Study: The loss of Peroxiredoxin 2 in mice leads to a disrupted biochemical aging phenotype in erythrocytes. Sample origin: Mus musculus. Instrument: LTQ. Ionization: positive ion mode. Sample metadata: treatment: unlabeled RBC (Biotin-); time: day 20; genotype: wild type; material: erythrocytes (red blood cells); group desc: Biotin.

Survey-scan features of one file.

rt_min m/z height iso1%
5.54 552.3 1.7e5 36
5.54 502.3 9.3e4 -
5.54 431.3 8.3e4 -
5.54 466.2 7.2e4 -
5.55 518.3 8.1e5 23
5.55 856.5 7.0e5 56
5.55 816.5 6.7e5 46
5.55 832.5 6.1e5 59
5.55 756.5 5.5e5 40
5.55 768.5 5.2e5 44
5.55 766.5 4.4e5 50
5.55 834.5 3.1e5 -
5.55 753.5 2.5e5 34
5.55 836.5 1.4e5 34
5.55 469.4 1.2e5 -
5.55 782.5 1.1e5 -
5.55 441.4 9.6e4 -
5.55 820.5 7.8e4 42
5.55 243.3 7.4e4 -
5.55 790.4 7.1e4 47
5.55 496.4 8.0e5 33
5.55 810.5 1.9e5 -
5.55 356.2 1.4e5 29
5.55 681.6 1.0e5 39
5.56 340.1 1.0e5 -
5.57 464.1 3.7e5 28
5.57 336.2 8.6e4 -
5.57 292.1 7.3e4 -
5.57 442.1 2.8e6 24
5.57 447.4 3.8e5 25
5.57 454.1 1.6e5 -
5.57 484.1 9.6e4 31
5.57 328.1 7.3e4 -
5.58 522.4 1.4e5 31
5.58 735.5 1.1e5 35
5.59 731.4 2.5e5 49
5.59 835.5 1.7e5 -
5.59 346.1 1.2e5 33
5.59 270.3 7.5e4 -
5.59 744.5 1.1e5 50
5.59 694.5 8.1e4 30
5.60 734.5 2.1e5 -
5.60 650.4 7.0e4 32
5.62 404.0 8.9e4 32
5.62 723.6 8.2e4 34
5.63 461.4 2.2e6 27
5.63 439.2 4.1e5 41
5.63 897.9 2.6e5 -
5.63 897.2 2.6e5 -
5.63 892.6 7.3e4 -
5.64 456.1 1.5e7 26
5.64 497.9 4.5e5 30
5.64 898.5 3.9e5 47
5.64 497.3 6.7e4 -
5.65 394.5 1.4e5 -
5.65 752.5 8.5e4 -
5.67 782.5 4.7e5 -
5.67 330.1 9.3e4 -
5.68 781.5 1.3e5 -
5.69 760.5 2.1e6 46
5.69 783.5 2.3e5 37
5.71 470.2 1.2e6 29
5.71 475.4 1.6e5 32
5.73 524.4 4.0e5 32
5.73 546.3 7.5e4 49
5.73 757.4 7.5e4 48
5.74 548.0 1.9e5 30
5.75 839.5 7.7e4 -
5.77 440.1 1.7e5 37
5.78 343.9 6.8e4 37
5.78 370.1 1.1e5 23
5.78 868.9 6.8e4 -
5.80 484.2 1.4e6 27
5.80 489.4 1.7e5 32
5.80 868.4 9.7e4 -
5.80 101.2 8.5e4 -
5.80 810.5 1.7e6 46
5.82 809.7 2.8e5 -
5.84 370.2 2.2e5 21
5.85 768.3 7.2e4 46
5.86 832.5 7.2e5 52
5.86 284.4 7.7e4 28
5.87 808.5 2.5e5 -
5.87 411.0 8.3e4 -
5.87 454.0 7.2e4 -
5.88 161.0 7.2e4 -
5.89 797.8 2.0e6 35
5.89 796.7 4.2e5 -
5.89 407.0 3.6e5 -
5.89 394.5 1.3e5 -
5.89 825.5 7.2e4 77
5.89 801.1 6.9e4 -
5.89 422.1 6.7e4 42
5.90 391.1 3.6e6 25
5.90 797.2 2.9e6 -
5.90 803.0 9.4e5 54
5.90 450.0 6.6e5 32
5.90 407.5 6.0e5 -
5.90 413.3 5.1e5 25
5.90 498.2 2.1e5 31
5.90 802.2 1.8e5 -
5.90 449.3 1.3e5 -
5.90 794.5 7.9e4 -
5.91 388.0 2.4e5 19
5.92 784.5 1.9e5 -
5.93 762.5 7.7e5 42
5.95 785.8 2.2e5 -
5.95 836.5 1.0e5 -
5.98 453.3 1.7e5 -
5.99 805.5 2.9e7 33
5.99 417.4 6.2e5 30
5.99 802.1 2.3e5 -
5.99 827.5 1.3e5 58
5.99 801.0 8.0e4 -
5.99 829.3 7.0e4 -
5.99 759.5 6.5e4 -
6.00 811.0 5.6e6 55
6.00 810.1 1.1e6 -
6.00 454.0 6.5e5 33
6.00 410.4 5.0e5 -
6.00 837.4 8.7e4 -
6.00 798.6 8.0e4 -
6.00 805.2 3.2e7 -
6.00 395.1 2.4e7 24
6.00 786.5 4.0e6 48
6.00 412.8 5.4e5 10
6.00 409.5 3.7e5 -
6.00 408.7 1.6e5 -
6.00 856.4 6.7e4 73
6.01 411.5 3.6e6 -
6.01 807.4 2.3e6 -
6.01 803.4 1.2e6 -
6.01 802.5 3.3e5 -
6.01 801.4 1.7e5 -
6.01 826.0 1.7e5 -
6.01 408.1 1.3e5 -
6.07 161.0 9.7e4 -
6.08 812.6 8.8e4 -
6.09 789.5 2.1e5 -
6.09 738.3 7.2e4 41
6.09 818.8 7.0e4 -
6.10 409.0 5.1e5 -
6.11 830.6 9.4e4 45
6.12 101.2 1.2e5 -
6.12 208.0 9.0e4 -
6.12 790.5 6.7e4 30
6.13 174.9 3.5e5 -
6.13 206.7 2.0e5 -
6.13 204.1 1.2e5 -
6.13 326.6 6.4e4 -
6.13 787.9 1.4e5 -
6.14 610.2 2.1e5 -
6.14 234.1 6.6e4 -
6.14 526.1 6.3e4 -
6.15 172.9 6.1e5 -
6.15 805.9 9.2e4 -
6.15 177.0 2.5e5 -
6.15 484.1 2.0e5 19
6.15 359.3 1.5e5 33
6.15 200.9 1.5e5 -
6.16 312.4 7.4e4 -
6.16 593.6 6.9e4 43
6.17 198.8 2.8e5 -
6.17 208.7 1.8e5 -
6.17 355.2 1.7e5 -
6.17 307.0 8.5e4 34
6.17 391.1 1.8e5 -
6.17 166.1 9.7e4 -
6.18 204.7 3.2e5 -
6.18 302.5 8.8e4 -
6.18 549.4 7.6e4 -
6.18 804.6 7.1e4 -
6.19 180.1 2.1e5 -
6.19 435.4 1.8e5 -
6.19 148.9 4.7e5 -
6.19 167.0 1.4e5 -
6.19 206.0 9.5e4 -
6.19 328.8 7.1e4 -
6.19 306.3 6.6e4 -
6.20 180.8 9.3e5 -
6.20 194.8 2.4e5 -
6.20 401.4 1.2e5 35
6.20 338.3 1.0e5 30
6.20 392.1 6.7e4 -
6.21 279.1 7.6e4 -
6.21 833.6 7.2e4 76
6.21 390.4 6.6e4 -
6.22 412.0 1.6e5 -
6.22 176.0 9.3e4 -
6.22 666.2 8.7e4 54
6.22 426.1 7.2e4 -
6.22 422.4 1.7e5 -
6.22 834.5 9.1e4 35
6.22 857.3 8.9e4 -
6.23 423.0 5.0e5 25
6.23 102.2 2.9e5 -
6.23 829.7 2.1e5 -
6.23 434.5 2.0e5 -
6.23 856.7 9.1e4 -
6.23 433.5 8.4e4 -
